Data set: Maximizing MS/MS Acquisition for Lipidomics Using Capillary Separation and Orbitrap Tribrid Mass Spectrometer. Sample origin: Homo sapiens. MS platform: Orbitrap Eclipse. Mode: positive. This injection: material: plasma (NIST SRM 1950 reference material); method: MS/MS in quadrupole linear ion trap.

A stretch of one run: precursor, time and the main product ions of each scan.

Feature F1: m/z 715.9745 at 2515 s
big peaks, > 20 %: [121.093 355.655 356.036 383.961 398.800 399.723 425.913 440.655 441.043 467.787 468.141 482.925 509.949 513.719 563.731 577.902 605.048]
mid-size peaks, 5–20 %: [425.497 467.041 482.522 578.356 591.041]

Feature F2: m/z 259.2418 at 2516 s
big peaks, > 20 %: [57.003 68.957 80.966 95.044 105.028 107.062 109.116 119.027 123.108 133.138 147.064 161.121 175.172 217.131]
mid-size peaks, 5–20 %: [54.936 91.115 93.110 120.982 129.039 135.125 145.124 149.106]

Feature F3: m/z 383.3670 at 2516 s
big peaks, > 20 %: [56.989 95.048 109.086 135.137 147.038 149.078 161.155 327.062 355.746]
mid-size peaks, 5–20 %: [71.099 83.060 85.082 97.047 111.079 121.136 133.042 175.083 196.999 201.180 212.966 243.119 301.233]

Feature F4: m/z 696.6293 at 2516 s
big peaks, > 20 %: [74.043 696.625]
mid-size peaks, 5–20 %: [328.170 428.787 470.750 512.927 528.026 554.871]
small peaks, ≤ 5 %: [230.263 294.273 327.307 358.756 386.820 401.732 486.851 527.574 553.246 559.743 587.062 611.525 636.897 678.545]

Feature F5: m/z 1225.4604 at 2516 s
big peaks, > 20 %: [412.793 511.847 538.881 620.133 620.841]
mid-size peaks, 5–20 %: [356.723 369.339 384.807 454.738 469.905 492.879 496.962 525.716 537.876 539.291 569.890 570.972 577.861 578.990 592.500 619.784 631.102]

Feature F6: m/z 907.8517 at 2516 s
big peaks, > 20 %: [102.100 287.267 313.376 603.632]
mid-size peaks, 5–20 %: [73.977 80.984 83.043 85.082 95.131 123.126 149.100 175.147 184.014 185.117 187.155 189.168 203.239 245.175 269.074 339.248 341.326 823.921]

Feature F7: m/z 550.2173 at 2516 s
big peaks, > 20 %: [356.838 384.772 426.836 468.901]
mid-size peaks, 5–20 %: [95.134 221.134 239.154 240.087 241.046 510.903]
small peaks, ≤ 5 %: [71.018 222.112 223.167 224.114 226.995 242.245 296.289 298.168 301.094 372.252 383.452 383.836]

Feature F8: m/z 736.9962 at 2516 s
big peaks, > 20 %: [356.730 384.737 400.769 468.874 471.678 510.942 525.072 552.809 619.985 658.985 718.750]
mid-size peaks, 5–20 %: [114.156 258.310 262.962 354.151 399.911 427.807 608.403 613.229 616.904 619.411 653.184]

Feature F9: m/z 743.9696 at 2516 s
big peaks, > 20 %: [184.130 286.358 513.789 622.904]
mid-size peaks, 5–20 %: [285.941 358.826 361.072 415.283 429.787 450.741 454.899 457.004 471.269 471.802 512.848 514.267 528.000 540.794 580.531 580.960 604.520 622.054]

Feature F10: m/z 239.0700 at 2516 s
big peaks, > 20 %: [57.051 73.010 89.016 91.007 95.005 105.070 109.106 133.017 137.118 221.037]
mid-size peaks, 5–20 %: [58.931 69.043 71.070 81.005 119.089 121.106 146.977 161.177 163.054 165.045 193.238 211.031]

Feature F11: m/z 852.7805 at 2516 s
big peaks, > 20 %: [95.110 184.017 550.574 551.548 552.542 553.517 576.509 577.559 578.553 579.554 580.520 581.561]
mid-size peaks, 5–20 %: [73.962 80.990 96.100 96.960 109.050 580.895 604.698 605.622 606.594 607.569]

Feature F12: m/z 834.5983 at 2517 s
big peaks, > 20 %: [184.146 523.478 545.416 570.612 592.626]
mid-size peaks, 5–20 %: [86.114 225.227 563.551]
small peaks, ≤ 5 %: [71.067 81.024 85.046 109.030 121.042 124.971 272.274 537.519 561.626 573.513 574.539 575.537 577.452 651.581]

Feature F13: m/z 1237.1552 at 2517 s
big peaks, > 20 %: [109.112 369.402 406.473 610.181 832.347]
mid-size peaks, 5–20 %: [134.954 161.124 214.991 217.006 283.150 287.281 461.479 476.669 564.584 572.141 621.321 656.999 711.341 780.967 841.471 869.000 977.021]

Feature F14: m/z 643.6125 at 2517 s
big peaks, > 20 %: [370.326 371.387 372.417]
mid-size peaks, 5–20 %: [109.096 123.089 135.021 136.138 147.134 148.042 148.967 161.114 162.054 165.142 244.179 248.214 260.206]
small peaks, ≤ 5 %: [69.004 83.051 121.066 287.233 289.256 371.980]

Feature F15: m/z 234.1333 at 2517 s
big peaks, > 20 %: [111.146 155.045 173.070 217.069]
mid-size peaks, 5–20 %: [42.920 54.905 57.000 71.005 81.117 83.043 88.975 94.126 99.054 101.079 107.913 122.119 129.012 146.907 150.125 192.053 198.996 206.024]

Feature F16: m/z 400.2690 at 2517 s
big peaks, > 20 %: [54.971 56.987 71.003 83.056 88.032 100.942 111.015 146.960 165.109 198.915 221.159 239.073 249.179 267.178 277.147 295.288 400.266]
mid-size peaks, 5–20 %: [102.048 128.988 193.212 211.126 294.950]

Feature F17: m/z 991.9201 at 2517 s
big peaks, > 20 %: [161.091 369.347]
mid-size peaks, 5–20 %: [81.096 93.020 95.109 109.138 135.061 147.105 149.080 175.193 189.175 215.140 243.179 257.134 287.210]
small peaks, ≤ 5 %: [83.012 123.162 164.991 219.212 229.166 233.120 247.274]

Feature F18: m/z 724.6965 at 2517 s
big peaks, > 20 %: [78.989 85.050 95.112 361.245 364.315 473.312]
mid-size peaks, 5–20 %: [92.975 105.047 117.117 137.138 165.119 175.213 184.057 202.183 293.218 325.772 367.010 412.070 485.045 574.534 674.909 688.644]

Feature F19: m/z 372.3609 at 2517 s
big peaks, > 20 %: [56.993 71.068 73.046 91.051 101.099 111.065 112.040 128.980 130.024 147.031 148.140 149.138 249.146 285.012 286.037 356.158]
mid-size peaks, 5–20 %: [73.989 102.111 162.092 163.177 267.083 359.033]

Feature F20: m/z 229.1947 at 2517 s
big peaks, > 20 %: [69.000 100.084 114.064]
mid-size peaks, 5–20 %: [54.967 83.015 88.098 95.067 97.095 104.995 108.038 109.047 114.954 119.061 121.087 133.104 135.079 144.917 147.091 151.020 159.136 173.035 187.091]

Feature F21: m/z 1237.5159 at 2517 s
big peaks, > 20 %: [95.097 145.013 146.941 161.108 259.085 287.174 356.805 369.363 384.720 427.229 492.894 504.935 534.964 570.863 591.213 593.093 615.156 631.183 632.884 673.035 675.102 717.237]

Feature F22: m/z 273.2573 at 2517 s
big peaks, > 20 %: [56.945 68.968 71.008 81.038 83.063 93.080 95.074 105.099 107.079 119.055 121.040 133.063 135.162 147.099 161.085 175.115 177.198 189.141 203.229 217.244 255.179]
mid-size peaks, 5–20 %: [163.047]

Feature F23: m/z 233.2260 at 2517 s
big peaks, > 20 %: [56.943 59.011 68.999 78.972 81.052 93.024 95.126 105.029 107.089 109.034 121.099 135.095 149.085 159.016 163.030 177.087 177.860 178.175 191.145 215.095]
mid-size peaks, 5–20 %: [96.932 123.055]

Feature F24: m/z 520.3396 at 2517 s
big peaks, > 20 %: [102.039 104.025 184.083 520.337]
mid-size peaks, 5–20 %: [159.082 264.234 383.279 502.306]
small peaks, ≤ 5 %: [85.031 90.997 149.099 160.113 161.108 224.086 226.210 281.122 282.160 299.024 299.829 300.181 337.357 443.487]

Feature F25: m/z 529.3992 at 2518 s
big peaks, > 20 %: [102.066 184.063 511.383]
small peaks, ≤ 5 %: [60.052 85.086 86.083 452.284]

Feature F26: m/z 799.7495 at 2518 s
big peaks, > 20 %: [184.061 525.464]
mid-size peaks, 5–20 %: [86.063 524.526 526.591 552.543 553.578 554.589]
small peaks, ≤ 5 %: [69.027 70.947 95.047 109.122 125.002 185.001 311.134 497.387 523.543 526.087 552.188]

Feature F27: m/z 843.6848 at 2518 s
big peaks, > 20 %: [184.137 584.684]
mid-size peaks, 5–20 %: [86.052 98.051 168.861 183.136 247.090 292.332 320.916 371.297 444.821 479.389 502.256 522.066 523.589 548.547 587.615 620.892 642.549 784.326 797.890 804.237]

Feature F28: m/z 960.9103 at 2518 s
big peaks, > 20 %: [102.141 135.098 146.948 338.195 369.302 904.352]
mid-size peaks, 5–20 %: [80.937 95.038 123.071 174.960 195.173 241.200 243.198 303.051 321.396 588.270 604.035 627.810 651.081 848.742 854.793 944.069]

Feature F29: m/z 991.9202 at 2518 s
big peaks, > 20 %: [95.111 109.103 147.065 148.008 149.155 161.077 162.120 369.378 370.324]
mid-size peaks, 5–20 %: [80.945 83.963 85.083 93.048 133.052 175.205 189.186 233.051 243.148 244.057 259.186 275.098 370.790]

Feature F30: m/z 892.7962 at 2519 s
big peaks, > 20 %: [88.082]
mid-size peaks, 5–20 %: [95.129 109.131 575.524 577.550 612.695 834.713]
small peaks, ≤ 5 %: [83.047 87.023 183.929 273.282 339.107 392.116 430.299 522.786 578.053 578.372 591.347 624.459 748.782 808.426 845.707]

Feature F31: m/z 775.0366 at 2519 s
big peaks, > 20 %: [314.292 315.335]
mid-size peaks, 5–20 %: [184.065 383.787 425.770 467.862 482.807 509.902 513.925 541.822 577.973 605.007 715.031]
small peaks, ≤ 5 %: [239.170 284.240 355.750 398.758 426.143 466.829 536.851 551.929 590.868]

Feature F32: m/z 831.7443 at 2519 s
big peaks, > 20 %: [524.556 525.549 571.602 572.621]
mid-size peaks, 5–20 %: [81.105 82.994 95.076 109.042 523.550 549.542 570.581 575.559 577.598]
small peaks, ≤ 5 %: [71.044 97.091 121.109 123.050 135.075 184.027 225.173 272.310 273.258]

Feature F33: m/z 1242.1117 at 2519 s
big peaks, > 20 %: [277.167 645.638]
mid-size peaks, 5–20 %: [95.110 370.705 445.781 478.849 549.956 620.117 646.066 739.715 1079.417]
small peaks, ≤ 5 %: [183.981 203.046 251.246 424.700 454.772 612.416 851.947 853.982 899.845 930.615 1224.259]

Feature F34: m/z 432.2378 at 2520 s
big peaks, > 20 %: [119.149 135.134]
mid-size peaks, 5–20 %: [69.042 147.096 361.977]
small peaks, ≤ 5 %: [73.028 84.998 107.017 129.012 133.072 166.847 281.137 319.313 345.839 361.152 396.791 397.186 415.204]

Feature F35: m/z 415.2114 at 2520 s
big peaks, > 20 %: [119.123 120.049]
mid-size peaks, 5–20 %: [71.046 72.996 74.013 91.097 111.054 128.989 310.388 345.898]
small peaks, ≤ 5 %: [81.020 89.018 101.015 117.095 133.164 150.939 202.145 216.215 299.098 327.367 330.003 380.193]

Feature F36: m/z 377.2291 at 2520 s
big peaks, > 20 %: [102.075 336.176]
mid-size peaks, 5–20 %: [54.947 57.068 70.961 73.024 73.934 85.099 100.121 105.089 120.915 129.087 135.071 141.942 148.976 149.974 179.055 274.180 285.049 335.320 359.923 361.193]

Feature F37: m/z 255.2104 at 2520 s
big peaks, > 20 %: [56.905 69.024 81.055 83.109 95.076 97.085 111.129 114.109 121.121 123.088 133.147 141.996 145.031 147.133 159.079 173.001 195.001 199.180]
mid-size peaks, 5–20 %: [71.065 107.042 149.107 157.029]

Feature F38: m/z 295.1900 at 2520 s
big peaks, > 20 %: [72.975 91.091 225.006]
mid-size peaks, 5–20 %: [56.983 226.964]
small peaks, ≤ 5 %: [123.030 133.071 148.891 161.171 175.097 221.090 222.072 229.013 249.137 277.196]

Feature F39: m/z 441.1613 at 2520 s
big peaks, > 20 %: [99.063 352.085]
mid-size peaks, 5–20 %: [159.000 356.775 370.918 371.353 381.129 381.457]
small peaks, ≤ 5 %: [56.966 82.930 85.063 109.075 123.127 148.973 150.992 199.091 329.152 356.137 370.458 385.177 398.656 423.371]

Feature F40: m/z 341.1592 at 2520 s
big peaks, > 20 %: [73.055 91.051 99.050 325.033]
mid-size peaks, 5–20 %: [54.938 56.967 66.987 69.062 70.932 81.058 83.030 85.056 94.997 109.033 123.139]
small peaks, ≤ 5 %: [75.021 97.095 121.049 145.105 149.130 285.113 323.070]

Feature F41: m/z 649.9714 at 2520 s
big peaks, > 20 %: [424.011 442.213 465.817 507.871 522.913 550.042 582.027]
mid-size peaks, 5–20 %: [95.116 135.089 353.825 355.927 367.363 381.694 382.070 424.729 438.857 439.879 440.717 482.933 483.906 512.028 525.935]

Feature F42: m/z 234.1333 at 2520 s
big peaks, > 20 %: [56.920 179.064]
mid-size peaks, 5–20 %: [81.048 95.018 101.089 109.057 122.986 175.083 218.189]
small peaks, ≤ 5 %: [66.952 69.028 83.066 106.959 119.055 121.080 133.040 156.079 159.127 161.099 177.080 189.121 218.996]

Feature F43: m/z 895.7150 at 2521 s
big peaks, > 20 %: [89.045 184.056 238.244 246.969 452.125 526.936 543.144 569.782 576.515 579.215 600.684 621.735 627.391 627.766 639.493 667.425 682.153 706.229 751.546 765.677 810.465 827.829]

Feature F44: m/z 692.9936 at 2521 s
big peaks, > 20 %: [382.817 424.987 466.678 508.906 523.876 550.949 582.982]
mid-size peaks, 5–20 %: [355.006 369.349 370.312 395.123 397.986 398.724 439.794 441.020 467.124 467.829 482.025 555.784 583.595 633.023]
small peaks, ≤ 5 %: [466.260]

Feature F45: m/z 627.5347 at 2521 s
big peaks, > 20 %: [95.084 341.367 627.526]
mid-size peaks, 5–20 %: [66.958 71.027 81.031 83.095 84.981 91.049 93.100 97.041 105.017 119.052 121.103 123.067 133.125 147.101 203.167 220.897 240.136 269.311 395.290]

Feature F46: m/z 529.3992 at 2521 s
big peaks, > 20 %: [104.138 184.130 369.300]
mid-size peaks, 5–20 %: [58.912 86.072 102.105 185.090 249.286 296.737 512.245 512.612]
small peaks, ≤ 5 %: [81.016 84.994 149.158 250.822 258.131 308.161 319.987 411.871 459.452 502.161 515.234]

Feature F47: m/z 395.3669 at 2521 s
big peaks, > 20 %: [57.010 69.075 71.025 81.044 83.112 95.069 97.064 109.103 121.143 122.957 135.084 146.991 149.031 159.011 161.114 173.025 175.175 201.207 215.273 254.974 283.171 297.184]

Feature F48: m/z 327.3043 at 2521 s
big peaks, > 20 %: [95.057 99.026 152.966 233.057]
mid-size peaks, 5–20 %: [57.057 58.970 81.056 82.969 109.085 121.152 145.102 149.129 152.118 159.084 171.042 173.101 174.913 215.019 229.061 243.226 251.006 309.217]

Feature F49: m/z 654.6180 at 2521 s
big peaks, > 20 %: [386.706 428.747 513.008 527.860 554.922]
mid-size peaks, 5–20 %: [262.177 341.365 358.699 384.982 402.669 429.066 443.982 468.740 471.110 485.699 581.136 581.451 583.367 586.709 587.138 636.658 637.279]

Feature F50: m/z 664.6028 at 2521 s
big peaks, > 20 %: [369.222 495.251 496.294 498.878 513.796 540.931 552.414 608.481 622.877]
mid-size peaks, 5–20 %: [386.695 414.959 428.688 429.703 439.137 440.100 443.702 456.868 471.852 496.724 527.865 551.372 647.653]

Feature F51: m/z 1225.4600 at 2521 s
big peaks, > 20 %: [357.676 539.854 540.944 622.016 622.886]
mid-size peaks, 5–20 %: [358.765 386.812 456.693 469.506 498.519 498.910 502.126 512.034 513.597 514.034 527.825 531.957 538.771 590.240 621.531 633.085 948.868]

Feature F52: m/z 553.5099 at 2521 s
big peaks, > 20 %: [69.064 71.096 81.089 83.092 95.009 97.124 109.131 109.969 123.115 149.042 221.130 222.092 223.011 225.021 226.983 239.159 240.207 241.128 241.871 297.058 497.306]
mid-size peaks, 5–20 %: [151.051]

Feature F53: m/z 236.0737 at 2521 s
big peaks, > 20 %: [56.940 95.028 140.930 180.074 219.051]
mid-size peaks, 5–20 %: [55.933 57.954 77.020 102.127 105.090 133.048 162.096 179.091]
small peaks, ≤ 5 %: [58.949 101.077 106.982 135.041 148.037 159.085 171.159 190.074 218.228]

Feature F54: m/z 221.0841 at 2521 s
big peaks, > 20 %: [148.940]
mid-size peaks, 5–20 %: [72.955 75.099 91.050 93.043 177.028 208.984]
small peaks, ≤ 5 %: [56.963 69.044 73.950 80.928 89.067 95.007 97.111 98.970 107.035 109.104 121.072 125.119 139.108 181.049 195.166]

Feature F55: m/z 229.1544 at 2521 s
big peaks, > 20 %: [68.895 100.099]
mid-size peaks, 5–20 %: [54.962 56.971 70.902 83.114 88.125 93.120 95.072 105.108 108.020 109.126 113.985 114.943 119.093 133.087 135.099 145.051 147.069 150.951 159.100 173.159]

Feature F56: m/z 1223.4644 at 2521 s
big peaks, > 20 %: [410.866 494.897 509.803 536.835 618.039 618.863]
mid-size peaks, 5–20 %: [247.049 354.838 355.831 383.842 424.921 452.457 452.877 467.982 480.673 535.903 537.138 568.102 597.801 645.997 831.909 842.315]

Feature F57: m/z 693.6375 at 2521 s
big peaks, > 20 %: [147.013 395.345 396.319 425.694 426.760 467.936 482.964 510.052 524.984 551.994 633.974]
mid-size peaks, 5–20 %: [82.934 149.086 159.014 297.184 370.344 371.310 383.829 468.810 497.053 524.561 584.117]

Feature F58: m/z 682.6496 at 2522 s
big peaks, > 20 %: [74.092 95.033 123.081 146.944 149.167 203.055 264.268 309.143 380.400 383.284 407.234 409.361 431.201 496.349 497.139 535.504 563.798 581.205 594.750 608.469 646.696 664.546]

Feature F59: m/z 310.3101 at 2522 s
big peaks, > 20 %: [56.985 58.981 59.951 83.090 101.099]
mid-size peaks, 5–20 %: [69.028 71.029 84.996 95.055 107.143 109.075 111.008 113.993 121.104 123.020 135.114 142.040 149.044 181.115 249.984 275.258 293.230]

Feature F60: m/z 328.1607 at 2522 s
big peaks, > 20 %: [98.966 221.152 225.035 239.013]
mid-size peaks, 5–20 %: [56.928 73.035 91.024 227.166]
small peaks, ≤ 5 %: [85.047 89.070 95.115 109.055 111.075 114.966 152.955 159.084 181.080 216.023 233.930 251.827 268.078 310.005]
